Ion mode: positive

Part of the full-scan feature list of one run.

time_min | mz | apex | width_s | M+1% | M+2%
16.43 | 617.142 | 5.0e1 | 7 | - | -
16.43 | 582.597 | 3.8e1 | 6 | 57 | -
16.43 | 524.520 | 3.0e1 | 3 | - | -
16.43 | 574.533 | 2.8e1 | 3 | - | -
16.43 | 510.501 | 2.0e1 | 5 | - | -
16.43 | 170.098 | 1.8e1 | 7 | - | -
16.43 | 656.622 | 1.6e1 | 5 | - | -
16.43 | 528.558 | 1.6e1 | 6 | - | -
16.44 | 548.513 | 3.2e1 | 6 | - | -
16.44 | 680.714 | 1.8e1 | 6 | - | -
16.44 | 684.651 | 1.8e1 | 6 | - | -
16.44 | 619.170 | 1.3e1 | 4 | - | -
16.44 | 557.497 | 1.3e1 | 5 | - | -
16.44 | 720.752 | 1.2e1 | 4 | - | -
16.45 | 184.988 | 3.5e1 | 7 | - | -
16.45 | 621.632 | 2.4e1 | 7 | - | -
16.45 | 355.073 | 1.4e1 | 5 | - | -
16.45 | 481.450 | 1.1e1 | 4 | - | -
16.46 | 568.589 | 4.8e1 | 5 | - | -
16.46 | 652.673 | 3.2e1 | 6 | - | -
16.46 | 631.599 | 2.1e1 | 4 | - | -
16.46 | 696.679 | 1.8e1 | 5 | - | -
16.46 | 702.695 | 1.6e1 | 3 | - | -
16.46 | 668.616 | 1.0e1 | 4 | - | -
16.46 | 596.618 | 3.8e1 | 5 | - | -
16.46 | 607.597 | 2.8e1 | 7 | - | -
16.46 | 103.958 | 2.8e1 | 5 | - | -
16.46 | 658.637 | 2.7e1 | 5 | - | -
16.46 | 625.656 | 2.0e1 | 5 | - | -
16.46 | 744.583 | 1.9e1 | 4 | - | -
16.46 | 690.694 | 1.5e1 | 4 | - | -
16.46 | 613.939 | 1.1e1 | 4 | - | -
16.47 | 583.609 | 1.7e1 | 6 | - | -
16.47 | 498.506 | 1.7e1 | 5 | - | -
16.47 | 105.956 | 1.5e1 | 7 | - | -
16.47 | 182.967 | 1.0e1 | 9 | - | -
16.48 | 646.626 | 3.7e1 | 5 | - | -
16.48 | 273.170 | 3.0e1 | 9 | - | -
16.48 | 638.661 | 2.7e1 | 4 | - | -
16.48 | 579.570 | 2.7e1 | 6 | - | -
